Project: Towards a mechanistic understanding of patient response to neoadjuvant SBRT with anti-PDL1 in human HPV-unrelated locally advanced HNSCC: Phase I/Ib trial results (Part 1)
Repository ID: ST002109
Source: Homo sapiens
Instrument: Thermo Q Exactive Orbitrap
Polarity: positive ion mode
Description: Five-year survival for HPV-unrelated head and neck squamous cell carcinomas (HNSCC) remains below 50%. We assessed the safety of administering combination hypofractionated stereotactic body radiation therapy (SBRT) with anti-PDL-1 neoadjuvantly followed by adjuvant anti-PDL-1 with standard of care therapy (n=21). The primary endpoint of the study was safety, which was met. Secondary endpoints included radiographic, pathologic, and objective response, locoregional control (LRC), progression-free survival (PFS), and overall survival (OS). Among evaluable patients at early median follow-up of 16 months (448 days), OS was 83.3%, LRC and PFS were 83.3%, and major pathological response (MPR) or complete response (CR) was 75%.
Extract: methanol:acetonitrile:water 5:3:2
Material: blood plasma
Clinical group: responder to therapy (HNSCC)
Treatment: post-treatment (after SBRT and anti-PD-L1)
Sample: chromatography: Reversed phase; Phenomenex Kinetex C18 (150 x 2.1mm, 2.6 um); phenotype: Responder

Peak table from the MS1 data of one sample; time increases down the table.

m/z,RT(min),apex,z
354.932,4.11,5.0e4,-
163.046,4.11,4.8e4,-
152.036,4.11,4.5e4,-
125.972,4.11,4.4e4,-
167.070,4.11,4.3e4,-
171.006,4.11,4.1e4,-
216.981,4.11,4.1e4,-
172.018,4.11,4.0e4,-
287.149,4.11,4.0e4,-
521.136,4.11,3.7e4,-
302.914,4.11,3.7e4,-
156.984,4.12,7.9e4,-
612.184,4.12,5.5e4,-
156.077,4.12,4.1e4,-
99.081,4.12,4.0e4,-
155.081,4.12,3.9e4,-
100.012,4.13,4.5e4,-
138.066,4.13,3.3e4,-
241.216,4.14,3.8e4,-
125.964,4.15,3.2e4,-
537.166,4.15,1.4e5,-
190.993,4.15,7.6e4,-
411.093,4.15,6.4e4,-
202.029,4.15,6.0e4,-
169.046,4.15,5.9e4,-
173.001,4.15,5.8e4,-
115.095,4.15,5.6e4,-
193.999,4.15,4.2e4,-
594.158,4.15,4.1e4,-
357.066,4.15,3.9e4,-
144.043,4.15,3.7e4,-
187.071,4.15,3.6e4,-
214.122,4.15,3.6e4,-
297.242,4.15,3.1e4,-
90.009,4.16,1.1e5,-
113.108,4.16,5.8e4,-
111.541,4.16,5.1e4,-
98.014,4.16,3.6e4,-
85.048,4.16,3.5e4,-
87.100,4.16,3.2e4,-
612.161,4.17,3.8e4,-
188.128,4.17,3.6e4,-
186.112,4.17,3.3e4,-
658.224,4.18,3.5e4,-
168.123,4.18,3.3e4,-
198.992,4.18,3.1e4,-
80.025,4.18,3.1e4,-
207.033,4.18,3.0e4,-
155.081,4.18,2.9e4,-
197.992,4.19,3.9e4,-
201.972,4.19,3.6e4,-
145.040,4.19,3.2e4,-
216.123,4.19,3.7e4,-
127.058,4.19,3.5e4,-
166.050,4.19,3.2e4,-
539.144,4.20,3.4e4,-
167.081,4.20,2.9e4,-
137.071,4.21,3.6e4,-
153.055,4.21,3.1e4,-
174.076,4.21,3.0e4,-
138.066,4.22,3.4e4,-
121.101,4.22,2.7e4,-
209.153,4.23,2.7e4,-
156.077,4.26,3.7e4,-
140.071,4.28,1.0e5,-
112.520,4.28,4.4e4,-
658.224,4.28,4.2e4,-
214.004,4.28,4.0e4,-
150.091,4.28,4.0e4,-
482.154,4.28,3.8e4,-
209.946,4.28,3.5e4,-
192.964,4.28,3.5e4,-
163.046,4.28,3.5e4,-
167.081,4.28,3.2e4,-
88.113,4.28,3.0e4,-
188.092,4.28,3.0e4,-
162.998,4.28,9.8e4,-
196.126,4.28,3.5e4,-
81.034,4.28,3.5e4,-
137.071,4.28,3.4e4,-
135.117,4.28,3.4e4,-
186.112,4.28,3.3e4,-
130.159,4.28,2.6e4,-
152.082,4.28,2.5e4,-
447.099,4.31,3.3e4,-
117.028,4.31,3.1e4,-
228.232,4.31,2.8e4,-
253.216,4.31,2.8e4,-
124.059,4.31,2.7e4,-
521.117,4.31,2.6e4,-
98.014,4.31,4.8e4,-
347.012,4.31,3.9e4,-
187.071,4.31,3.1e4,-
429.088,4.32,3.0e4,-
73.029,4.32,2.9e4,-
667.176,4.32,2.7e4,-
156.966,4.32,2.6e4,-
594.158,4.33,3.4e4,-
183.101,4.33,3.1e4,-
140.962,4.33,2.9e4,-
612.160,4.35,4.0e4,-
185.154,4.35,3.4e4,-
85.048,4.35,3.2e4,-
150.055,4.35,3.0e4,-
97.065,4.35,3.0e4,-
140.034,4.36,2.6e4,-
210.112,4.36,3.2e4,-
141.051,4.37,3.3e4,-
157.974,4.38,3.9e4,-
357.066,4.38,3.1e4,-
99.014,4.39,7.4e4,-
87.005,4.39,3.8e4,-
129.055,4.40,2.7e5,-
91.028,4.40,4.4e4,-
521.137,4.40,3.8e4,-
94.066,4.40,3.4e4,-
174.076,4.40,3.3e4,-
127.058,4.40,3.3e4,-
197.117,4.40,3.3e4,-
124.059,4.40,3.0e4,-
125.038,4.40,2.9e4,-
167.081,4.41,3.2e4,-
482.153,4.42,3.1e4,-
154.123,4.42,4.3e4,-
198.112,4.42,3.4e4,-
131.061,4.42,3.3e4,-
297.242,4.42,2.9e4,-
214.107,4.42,2.9e4,-
186.112,4.43,3.5e4,-
182.058,4.43,3.0e4,-
172.018,4.44,3.1e4,-
612.159,4.44,2.8e4,-
171.065,4.45,3.2e4,-
429.088,4.47,3.9e4,-
174.076,4.47,2.8e4,-
167.977,4.48,3.3e4,-
156.077,4.48,3.3e4,-
181.072,4.48,2.9e4,-
87.005,4.49,4.4e4,-
357.066,4.49,2.8e4,-
140.034,4.51,3.1e4,-
347.012,4.51,2.6e4,-
331.284,4.52,3.1e4,-
205.107,4.53,2.8e4,-
107.086,4.53,2.6e4,-
172.206,4.53,2.5e4,-
159.102,4.53,2.5e4,-
99.014,4.53,5.3e4,-
176.030,4.53,3.0e4,-
113.096,4.53,2.7e4,-
179.092,4.53,2.5e4,-
521.117,4.55,2.8e4,-
73.066,4.55,2.6e4,-
187.071,4.55,2.5e4,-
99.014,4.56,5.2e4,-
406.138,4.56,3.1e4,-
208.097,4.57,3.3e4,-
268.978,4.57,3.3e4,-
214.122,4.57,3.1e4,-
154.123,4.57,3.1e4,-
98.014,4.57,3.1e4,-
225.185,4.57,3.0e4,-
131.061,4.57,2.9e4,-
124.059,4.57,2.9e4,-
436.166,4.57,2.8e4,-
141.102,4.57,2.7e4,-
129.055,4.58,3.0e5,-
110.522,4.58,1.0e5,-
203.052,4.58,3.5e4,-
126.046,4.58,3.5e4,-
115.070,4.58,3.3e4,-
210.112,4.58,3.1e4,-
182.117,4.58,3.1e4,-
111.064,4.58,3.1e4,-
94.066,4.58,3.1e4,-
186.112,4.58,3.0e4,-
228.232,4.58,2.8e4,-
89.072,4.58,2.8e4,-
88.113,4.58,2.6e4,-
182.058,4.58,2.5e4,-
85.048,4.58,3.0e4,-
133.975,4.62,3.5e4,-
114.967,4.62,2.8e4,-
658.224,4.62,2.4e4,-
129.055,4.62,2.8e5,-
73.533,4.62,2.7e4,-
118.065,4.64,2.6e4,-
227.164,4.64,2.3e4,-
187.133,4.65,2.6e4,-
187.071,4.66,2.6e4,-
219.966,4.66,2.7e4,-
107.086,4.66,2.7e4,-
95.044,4.66,2.7e4,-
159.102,4.66,2.7e4,-
75.045,4.68,3.2e4,-
151.087,4.68,2.6e4,-
94.066,4.69,2.6e4,-
95.050,4.69,2.6e4,-
142.962,4.69,2.3e4,-
129.055,4.70,2.6e5,-
109.065,4.70,3.2e4,-
89.072,4.70,2.9e4,-
157.049,4.70,3.2e4,-
162.967,4.71,3.2e4,-
169.046,4.71,2.7e4,-
227.164,4.73,2.7e4,-
182.058,4.73,2.7e4,-
107.086,4.73,2.3e4,-
99.014,4.74,5.0e4,-
103.087,4.74,3.5e4,-
133.101,4.74,2.7e4,-
129.055,4.74,2.8e5,-
482.153,4.74,3.8e4,-
125.043,4.74,3.3e4,-
141.102,4.74,3.2e4,-
165.055,4.74,3.1e4,-
197.117,4.74,3.0e4,-
197.992,4.74,2.8e4,-
195.102,4.75,3.5e4,-
152.036,4.75,3.4e4,-
214.004,4.75,3.1e4,-
144.048,4.75,3.0e4,-
126.046,4.75,2.9e4,-
463.146,4.75,2.7e4,-
143.081,4.75,2.5e4,-
129.055,4.78,2.8e5,-
208.097,4.78,3.3e4,-
95.050,4.78,2.8e4,-
201.972,4.78,2.6e4,-
176.070,4.78,2.2e4,-
539.145,4.79,2.7e4,-
150.077,4.79,2.6e4,-
165.066,4.79,2.9e4,-
190.107,4.79,2.8e4,-
172.206,4.81,3.4e4,-
129.055,4.82,2.5e5,-
521.117,4.83,3.2e4,-
111.064,4.83,2.7e4,-
667.176,4.85,2.8e4,-
129.055,4.85,2.4e5,-
195.102,4.85,3.0e4,-
658.224,4.85,2.9e4,-
291.951,4.85,2.9e4,-
297.242,4.85,2.9e4,-
94.066,4.86,3.2e4,-
91.028,4.86,3.1e4,-
125.043,4.86,2.8e4,-
116.966,4.86,2.7e4,-
90.948,4.86,2.7e4,-
174.076,4.87,3.0e4,-
76.076,4.87,3.0e4,-
95.050,4.87,2.9e4,-
221.117,4.87,2.9e4,-
146.030,4.87,2.8e4,-
182.058,4.87,2.8e4,-
202.029,4.87,2.6e4,-
187.071,4.87,2.5e4,-
228.232,4.87,2.5e4,-
125.023,4.88,2.8e4,-
220.954,4.88,2.8e4,-
88.113,4.88,2.8e4,-
112.062,4.88,2.6e4,-
85.048,4.88,2.4e4,-
232.980,4.89,2.9e4,-
152.036,4.89,2.4e4,-
165.983,4.90,2.8e4,-
521.118,4.91,2.5e4,-
163.965,4.91,3.0e4,-
436.166,4.91,2.6e4,-
174.977,4.91,2.6e4,-
165.066,4.91,2.5e4,-
171.076,4.91,2.4e4,-
263.149,4.91,2.3e4,-
186.112,4.92,3.2e4,-
139.039,4.94,2.3e4,-
197.117,4.95,3.3e4,-
126.046,4.95,3.0e4,-
184.961,4.98,2.7e4,-
